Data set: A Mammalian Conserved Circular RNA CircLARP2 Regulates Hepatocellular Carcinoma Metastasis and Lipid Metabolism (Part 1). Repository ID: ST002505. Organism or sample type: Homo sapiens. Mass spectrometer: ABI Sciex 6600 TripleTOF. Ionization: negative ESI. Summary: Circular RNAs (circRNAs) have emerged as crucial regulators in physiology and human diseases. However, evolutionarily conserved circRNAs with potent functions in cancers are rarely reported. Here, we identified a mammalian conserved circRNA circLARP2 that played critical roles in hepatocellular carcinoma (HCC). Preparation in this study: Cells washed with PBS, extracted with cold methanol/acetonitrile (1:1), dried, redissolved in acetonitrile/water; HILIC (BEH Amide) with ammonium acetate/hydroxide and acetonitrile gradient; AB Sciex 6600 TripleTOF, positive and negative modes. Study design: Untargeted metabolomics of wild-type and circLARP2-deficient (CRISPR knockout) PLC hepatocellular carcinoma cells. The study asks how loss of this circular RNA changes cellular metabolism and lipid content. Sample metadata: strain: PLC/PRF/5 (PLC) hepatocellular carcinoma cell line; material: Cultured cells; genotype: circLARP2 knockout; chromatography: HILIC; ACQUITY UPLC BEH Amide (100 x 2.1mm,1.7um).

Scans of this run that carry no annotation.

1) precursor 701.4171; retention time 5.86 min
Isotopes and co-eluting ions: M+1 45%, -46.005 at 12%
[118.053, 7%]
[215.058, 5%]
[259.085, 10%]
[275.058, 2%]
[641.375, 2%]
[641.417, 2%]
[653.391, 7%]
[671.353, 2%]
[671.407, 13%]
[701.420, 100%]

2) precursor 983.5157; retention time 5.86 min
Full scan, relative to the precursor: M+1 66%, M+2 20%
[671.414, 1%]
[701.368, 1%]
[701.382, 1%]
[701.420, 3%]
[923.149, 1%]
[939.430, 1%]
[980.381, 1%]
[980.429, 1%]
[983.503, 100%]

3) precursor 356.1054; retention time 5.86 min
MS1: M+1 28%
[74.023, 13%]
[118.052, 100%]
[124.009, 2%]
[130.092, 2%]
[145.059, 2%]
[171.035, 2%]
[171.090, 4%]
[215.060, 4%]
[215.101, 4%]
[259.092, 19%]

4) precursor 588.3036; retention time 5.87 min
[130.085, 100%]
[171.037, 12%]
[183.110, 12%]
[196.071, 19%]
[227.101, 25%]
[327.164, 31%]
[349.140, 43%]
[447.202, 31%]
[544.260, 25%]
[588.296, 55%]

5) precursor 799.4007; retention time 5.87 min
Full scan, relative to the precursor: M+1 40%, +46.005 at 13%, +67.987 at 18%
[118.053, 8%]
[227.099, 8%]
[327.157, 8%]
[328.189, 8%]
[349.116, 8%]
[349.148, 16%]
[385.059, 8%]
[524.229, 16%]
[588.296, 16%]
[799.394, 100%]

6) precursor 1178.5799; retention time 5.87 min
[118.053, 5%]
[799.359, 5%]
[799.391, 9%]
[1059.517, 5%]
[1148.510, 7%]
[1148.562, 13%]
[1148.596, 5%]
[1160.513, 5%]
[1160.556, 5%]
[1178.590, 100%]

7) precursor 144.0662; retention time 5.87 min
[43.001, 100%]

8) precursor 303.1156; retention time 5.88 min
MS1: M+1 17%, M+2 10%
[43.018, 3%]
[71.011, 3%]
[73.031, 3%]
[74.027, 28%]
[82.064, 9%]
[118.048, 27%]
[126.054, 12%]
[144.068, 100%]
[162.079, 43%]
[164.065, 6%]

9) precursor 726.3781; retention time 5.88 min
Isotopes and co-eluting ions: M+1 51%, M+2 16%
[143.044, 40%]
[143.051, 20%]
[153.062, 100%]
[175.012, 20%]
[177.035, 60%]
[197.052, 40%]
[259.089, 40%]
[259.098, 20%]
[422.099, 20%]
[469.233, 40%]

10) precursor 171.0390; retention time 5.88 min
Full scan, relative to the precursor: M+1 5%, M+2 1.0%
[74.027, 100%]

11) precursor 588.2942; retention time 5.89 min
[118.047, 30%]
[156.028, 15%]
[215.072, 30%]
[349.151, 100%]
[444.088, 30%]
[447.205, 45%]
[474.731, 30%]
[544.258, 45%]
[579.803, 30%]
[588.290, 93%]

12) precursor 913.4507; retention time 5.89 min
[259.090, 18%]
[304.045, 9%]
[349.145, 9%]
[588.245, 9%]
[588.283, 9%]
[588.307, 9%]
[693.106, 9%]
[852.138, 9%]
[870.120, 9%]
[913.459, 100%]

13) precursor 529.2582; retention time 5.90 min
[118.053, 75%]
[128.029, 25%]
[171.037, 50%]
[303.047, 50%]
[341.030, 50%]
[343.044, 50%]
[385.060, 50%]
[399.231, 100%]
[485.299, 100%]
[529.254, 75%]

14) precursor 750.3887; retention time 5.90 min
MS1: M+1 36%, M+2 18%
[259.090, 100%]
[385.054, 50%]
[399.216, 100%]
[400.186, 50%]
[447.208, 50%]
[485.306, 50%]
[513.065, 50%]
[563.096, 100%]
[689.120, 100%]
[720.359, 100%]

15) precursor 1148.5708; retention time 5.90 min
[200.054, 4%]
[259.081, 4%]
[259.090, 4%]
[750.337, 4%]
[750.375, 11%]
[750.406, 11%]
[751.399, 7%]
[1088.125, 7%]
[1118.481, 7%]
[1148.563, 100%]

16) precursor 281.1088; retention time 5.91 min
[74.027, 80%]
[100.038, 60%]
[110.074, 40%]
[118.052, 100%]
[124.037, 60%]
[128.033, 80%]
[130.086, 40%]
[150.021, 80%]
[237.120, 100%]
[263.090, 100%]

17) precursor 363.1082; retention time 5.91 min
[74.023, 67%]
[93.990, 33%]
[118.055, 100%]
[123.016, 67%]
[140.034, 33%]
[151.069, 67%]
[171.030, 33%]
[174.105, 33%]
[191.005, 67%]
[281.118, 67%]

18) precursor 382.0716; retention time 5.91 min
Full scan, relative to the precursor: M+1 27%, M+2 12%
[85.043, 19%]
[97.044, 11%]
[99.058, 11%]
[112.040, 15%]
[130.034, 11%]
[143.048, 27%]
[146.033, 19%]
[174.023, 100%]
[175.014, 89%]
[206.049, 19%]

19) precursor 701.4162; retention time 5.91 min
[259.087, 8%]
[641.397, 16%]
[671.416, 16%]
[701.414, 100%]

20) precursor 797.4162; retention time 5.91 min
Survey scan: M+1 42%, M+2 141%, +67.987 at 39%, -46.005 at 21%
[259.092, 7%]
[671.398, 7%]
[701.376, 15%]
[701.417, 22%]
[702.326, 7%]
[735.062, 7%]
[735.089, 7%]
[797.406, 100%]

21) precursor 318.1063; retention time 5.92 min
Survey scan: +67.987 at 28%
[71.019, 33%]
[74.024, 67%]
[118.053, 67%]
[120.975, 33%]
[140.953, 33%]
[168.051, 33%]
[202.082, 33%]
[202.102, 100%]

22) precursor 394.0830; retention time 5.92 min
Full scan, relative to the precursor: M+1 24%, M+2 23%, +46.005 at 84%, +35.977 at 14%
[59.015, 14%]
[74.028, 28%]
[88.037, 14%]
[118.049, 100%]
[123.055, 14%]
[134.043, 14%]
[215.058, 28%]
[237.035, 14%]

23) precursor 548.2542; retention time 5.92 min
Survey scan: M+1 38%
[113.034, 12%]
[130.089, 100%]
[196.067, 12%]
[227.099, 12%]
[284.118, 18%]
[327.172, 30%]
[384.186, 41%]
[428.210, 30%]
[504.227, 24%]
[548.255, 74%]

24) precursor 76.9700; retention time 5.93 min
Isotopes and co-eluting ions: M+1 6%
[59.963, 40%]
[59.971, 100%]
[76.970, 60%]

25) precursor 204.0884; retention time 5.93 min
[61.987, 100%]
[86.026, 33%]

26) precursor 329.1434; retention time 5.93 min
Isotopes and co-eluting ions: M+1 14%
[59.009, 33%]
[73.011, 33%]
[74.028, 33%]
[113.040, 67%]
[118.049, 33%]
[127.080, 33%]
[154.059, 33%]
[171.072, 100%]

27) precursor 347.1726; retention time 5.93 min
[64.955, 25%]
[71.013, 25%]
[88.036, 25%]
[89.021, 50%]
[89.029, 25%]
[101.023, 25%]
[113.028, 50%]
[118.047, 100%]
[118.056, 75%]
[119.034, 25%]

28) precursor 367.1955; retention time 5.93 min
[74.017, 50%]
[113.073, 100%]
[114.059, 100%]
[118.052, 100%]
[178.973, 50%]
[252.150, 50%]

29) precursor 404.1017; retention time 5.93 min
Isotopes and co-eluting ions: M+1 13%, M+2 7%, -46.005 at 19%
[45.995, 6%]
[61.987, 100%]
[64.955, 11%]
[74.027, 11%]
[118.047, 6%]
[143.049, 6%]
[144.064, 6%]
[155.083, 6%]
[230.989, 11%]
[301.147, 11%]

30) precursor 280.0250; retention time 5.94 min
[74.024, 67%]
[75.010, 67%]
[89.023, 33%]
[99.001, 33%]
[118.046, 67%]
[118.053, 100%]
[118.062, 33%]
[127.050, 33%]
[131.086, 67%]
[195.051, 67%]
